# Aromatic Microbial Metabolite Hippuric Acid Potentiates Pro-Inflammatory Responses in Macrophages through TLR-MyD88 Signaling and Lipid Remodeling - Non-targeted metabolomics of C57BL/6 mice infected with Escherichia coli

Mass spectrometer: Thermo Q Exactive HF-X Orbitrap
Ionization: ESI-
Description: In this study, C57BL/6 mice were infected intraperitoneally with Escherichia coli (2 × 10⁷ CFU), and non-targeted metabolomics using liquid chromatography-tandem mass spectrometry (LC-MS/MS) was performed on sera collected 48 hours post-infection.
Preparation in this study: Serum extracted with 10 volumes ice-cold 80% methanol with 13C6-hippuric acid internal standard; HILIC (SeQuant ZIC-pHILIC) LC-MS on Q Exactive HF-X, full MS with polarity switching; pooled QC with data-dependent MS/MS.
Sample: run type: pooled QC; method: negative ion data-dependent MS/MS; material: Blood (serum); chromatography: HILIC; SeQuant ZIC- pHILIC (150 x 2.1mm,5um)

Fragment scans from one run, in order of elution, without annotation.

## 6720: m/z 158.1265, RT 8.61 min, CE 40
Dominant [> 30 %]	158.1268
Intermediate [5–30 %]	128.0503, 130.0662
Minor [≤ 5 %]	51.9357

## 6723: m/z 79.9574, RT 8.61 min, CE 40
Dominant [> 30 %]	79.9574
Minor [≤ 5 %]	73.8141

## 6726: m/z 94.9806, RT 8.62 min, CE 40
Dominant [> 30 %]	77.9696

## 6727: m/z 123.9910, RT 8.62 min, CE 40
Dominant [> 30 %]	79.9574
Minor [≤ 5 %]	64.9701, 122.2010, 69.6252, 87.8053

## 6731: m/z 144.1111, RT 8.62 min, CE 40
Dominant [> 30 %]	144.1115, 51.9387, 68.9627, 72.9433

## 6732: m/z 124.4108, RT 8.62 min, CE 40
Dominant [> 30 %]	79.9573
Intermediate [5–30 %]	69.4760, 111.6842

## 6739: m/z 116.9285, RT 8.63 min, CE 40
Dominant [> 30 %]	100.9259, 74.0247
Intermediate [5–30 %]	72.0090, 106.6045, 68.7462, 57.3352

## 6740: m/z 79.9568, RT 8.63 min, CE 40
Dominant [> 30 %]	79.9574
Minor [≤ 5 %]	69.9862

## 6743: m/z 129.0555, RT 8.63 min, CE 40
Dominant [> 30 %]	88.9771, 68.1739, 56.5819, 74.3024

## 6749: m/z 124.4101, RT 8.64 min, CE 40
Dominant [> 30 %]	79.9573
Intermediate [5–30 %]	59.9058, 115.1517

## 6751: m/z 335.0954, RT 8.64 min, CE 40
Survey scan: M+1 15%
Dominant [> 30 %]	124.0074
Intermediate [5–30 %]	79.9573
Minor [≤ 5 %]	227.2091, 227.1846, 304.2555

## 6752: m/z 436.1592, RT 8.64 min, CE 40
Dominant [> 30 %]	124.0073, 61.1582, 52.3652, 60.3722, 80.7371, 121.6484, 73.4407, 62.4239, 57.7522, 159.0179

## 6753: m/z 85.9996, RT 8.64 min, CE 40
Dominant [> 30 %]	85.9997
Intermediate [5–30 %]	53.0039, 56.0221, 75.4890

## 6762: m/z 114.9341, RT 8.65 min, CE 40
Dominant [> 30 %]	114.9340, 97.9312
Minor [≤ 5 %]	71.0503

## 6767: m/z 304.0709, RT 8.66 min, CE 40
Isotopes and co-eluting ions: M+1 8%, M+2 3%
Dominant [> 30 %]	124.0074
Intermediate [5–30 %]	79.9574

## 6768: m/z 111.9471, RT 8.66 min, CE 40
Dominant [> 30 %]	79.9573
Intermediate [5–30 %]	106.0691, 92.3141

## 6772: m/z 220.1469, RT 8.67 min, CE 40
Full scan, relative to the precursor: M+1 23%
Dominant [> 30 %]	220.1476, 205.1234
Intermediate [5–30 %]	148.0533
Minor [≤ 5 %]	55.0363, 55.0444, 55.0388, 55.0471, 177.1281, 60.9840, 151.0890, 126.0032, 115.0496, 74.0254

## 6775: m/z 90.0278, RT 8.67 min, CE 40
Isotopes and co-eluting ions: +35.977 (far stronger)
Dominant [> 30 %]	60.0170, 75.2846, 66.5981, 63.4978, 62.7205

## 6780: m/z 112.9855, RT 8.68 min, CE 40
Dominant [> 30 %]	85.0295, 57.0345
Intermediate [5–30 %]	92.0887, 73.9789

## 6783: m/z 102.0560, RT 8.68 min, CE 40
Dominant [> 30 %]	102.0561, 73.0295
Intermediate [5–30 %]	50.9697

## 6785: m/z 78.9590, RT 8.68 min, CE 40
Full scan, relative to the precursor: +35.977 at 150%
Dominant [> 30 %]	78.9590
Intermediate [5–30 %]	78.9189
Minor [≤ 5 %]	79.0540

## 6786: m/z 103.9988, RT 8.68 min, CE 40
Dominant [> 30 %]	60.0089, 67.9751, 57.3007, 100.1415

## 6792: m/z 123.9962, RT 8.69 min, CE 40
Dominant [> 30 %]	79.9574
Minor [≤ 5 %]	106.9810, 54.9276, 92.9533

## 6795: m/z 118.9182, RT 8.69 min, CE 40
Dominant [> 30 %]	118.9180
Intermediate [5–30 %]	59.0136, 101.9240, 71.0136, 102.9235

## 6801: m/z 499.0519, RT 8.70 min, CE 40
Dominant [> 30 %]	124.0073
Intermediate [5–30 %]	249.0225, 230.8551
Minor [≤ 5 %]	95.0185

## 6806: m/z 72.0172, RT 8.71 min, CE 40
Dominant [> 30 %]	72.0172
Intermediate [5–30 %]	54.5361, 63.2427, 67.2585, 66.9526

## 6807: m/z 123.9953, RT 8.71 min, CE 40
Dominant [> 30 %]	79.9574

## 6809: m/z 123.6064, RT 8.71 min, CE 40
Dominant [> 30 %]	79.9574
Minor [≤ 5 %]	63.4729, 74.4069

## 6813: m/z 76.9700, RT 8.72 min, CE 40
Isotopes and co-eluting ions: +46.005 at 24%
Dominant [> 30 %]	76.9700
Minor [≤ 5 %]	59.9672, 59.9850, 61.9641

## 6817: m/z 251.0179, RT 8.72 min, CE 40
Dominant [> 30 %]	124.0073, 126.0030
Intermediate [5–30 %]	79.9573, 81.9530
Minor [≤ 5 %]	85.0294, 103.8684

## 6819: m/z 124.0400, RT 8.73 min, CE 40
Dominant [> 30 %]	79.9574
Minor [≤ 5 %]	106.9806

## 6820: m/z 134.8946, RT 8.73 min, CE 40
Dominant [> 30 %]	134.8946
Intermediate [5–30 %]	107.0500
Minor [≤ 5 %]	93.0344, 99.9257

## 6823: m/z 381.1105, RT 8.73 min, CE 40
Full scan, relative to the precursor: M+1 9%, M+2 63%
Dominant [> 30 %]	124.0073
Intermediate [5–30 %]	79.9574

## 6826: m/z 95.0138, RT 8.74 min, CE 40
Dominant [> 30 %]	76.9701

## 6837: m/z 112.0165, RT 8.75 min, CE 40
Dominant [> 30 %]	79.9571
Intermediate [5–30 %]	89.3199, 79.1284, 68.7271, 93.8029, 77.7100, 53.9595, 64.3417

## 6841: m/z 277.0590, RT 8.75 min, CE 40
Dominant [> 30 %]	124.0073
Intermediate [5–30 %]	98.9391, 113.9263, 96.9697, 79.9572, 88.0404, 114.9343, 240.9666
Minor [≤ 5 %]	277.0564, 235.0372, 78.9589, 97.9312, 130.0623

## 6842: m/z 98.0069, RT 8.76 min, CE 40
Dominant [> 30 %]	98.0069
Intermediate [5–30 %]	57.9755, 57.9725

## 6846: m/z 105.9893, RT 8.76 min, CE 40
Dominant [> 30 %]	59.9963
Intermediate [5–30 %]	78.9589, 105.9892
Minor [≤ 5 %]	100.0187

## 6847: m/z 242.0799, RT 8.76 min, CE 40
Dominant [> 30 %]	61.9882
Intermediate [5–30 %]	78.9590, 242.0800
Minor [≤ 5 %]	168.0426

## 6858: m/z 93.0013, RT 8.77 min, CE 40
Dominant [> 30 %]	74.9906, 65.0396, 76.9875, 73.0115
Intermediate [5–30 %]	93.0013

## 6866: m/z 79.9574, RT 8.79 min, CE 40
Dominant [> 30 %]	79.9573
Minor [≤ 5 %]	61.9882, 60.2052

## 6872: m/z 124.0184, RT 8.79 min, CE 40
Dominant [> 30 %]	79.9573
Minor [≤ 5 %]	93.4518

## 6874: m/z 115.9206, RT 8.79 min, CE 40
Dominant [> 30 %]	115.9207, 99.9259
Minor [≤ 5 %]	90.9193, 90.0344

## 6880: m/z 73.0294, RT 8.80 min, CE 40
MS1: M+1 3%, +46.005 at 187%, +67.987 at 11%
Dominant [> 30 %]	73.0294
Minor [≤ 5 %]	63.1080

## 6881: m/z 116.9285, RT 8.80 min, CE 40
Dominant [> 30 %]	100.9258
Intermediate [5–30 %]	74.0245, 72.0089
Minor [≤ 5 %]	98.9416

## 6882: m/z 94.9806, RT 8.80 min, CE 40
Dominant [> 30 %]	77.9696

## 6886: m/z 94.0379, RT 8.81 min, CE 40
Dominant [> 30 %]	94.0379
Intermediate [5–30 %]	76.9701, 66.0349
Minor [≤ 5 %]	50.0382, 75.9621

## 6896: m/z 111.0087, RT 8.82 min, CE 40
Dominant [> 30 %]	65.9985, 111.0083, 83.0135, 55.0187, 75.0239

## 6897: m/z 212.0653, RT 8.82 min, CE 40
Dominant [> 30 %]	88.0404
Intermediate [5–30 %]	130.0621, 153.0068
Minor [≤ 5 %]	152.0438, 59.0137, 63.9623, 170.0444, 112.0515, 111.8907

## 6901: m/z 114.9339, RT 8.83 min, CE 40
Dominant [> 30 %]	114.9340, 97.9313
Minor [≤ 5 %]	76.0106

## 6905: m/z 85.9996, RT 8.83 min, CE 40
Dominant [> 30 %]	85.9996
Intermediate [5–30 %]	71.4373, 58.4896
Minor [≤ 5 %]	53.6834, 60.3137

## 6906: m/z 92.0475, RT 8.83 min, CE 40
Dominant [> 30 %]	75.9902, 92.0475
Intermediate [5–30 %]	74.9906, 60.9667, 59.9672, 52.9533

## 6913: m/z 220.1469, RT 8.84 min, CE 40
Dominant [> 30 %]	220.1470
Intermediate [5–30 %]	205.1235, 148.0528
Minor [≤ 5 %]	55.0364, 55.0389, 90.9233, 55.0467, 55.0443, 150.8940, 106.1355, 97.9071

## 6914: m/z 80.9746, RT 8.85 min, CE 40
Dominant [> 30 %]	78.9590, 80.9746
Intermediate [5–30 %]	62.9639

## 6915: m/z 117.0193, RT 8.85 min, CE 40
Dominant [> 30 %]	99.9258

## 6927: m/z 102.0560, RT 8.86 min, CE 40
Dominant [> 30 %]	102.0560, 73.0295
Intermediate [5–30 %]	58.0606, 78.9005, 66.9574

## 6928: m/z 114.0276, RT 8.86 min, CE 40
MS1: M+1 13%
Dominant [> 30 %]	86.0328, 105.8604

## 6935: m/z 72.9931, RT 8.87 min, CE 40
Dominant [> 30 %]	73.0295
Intermediate [5–30 %]	72.9931

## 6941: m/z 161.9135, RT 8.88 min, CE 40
Dominant [> 30 %]	115.9207
Intermediate [5–30 %]	161.9134
Minor [≤ 5 %]	86.0327, 72.0170, 71.0137, 100.0484, 144.8912, 114.0277

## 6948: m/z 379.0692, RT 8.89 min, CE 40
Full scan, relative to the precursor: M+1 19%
Dominant [> 30 %]	379.0696, 187.0420, 85.0102, 129.0193, 157.0316, 83.0136, 111.0084, 127.0205
Intermediate [5–30 %]	85.0295, 186.1683, 71.0137, 200.8610, 145.0308, 119.8657
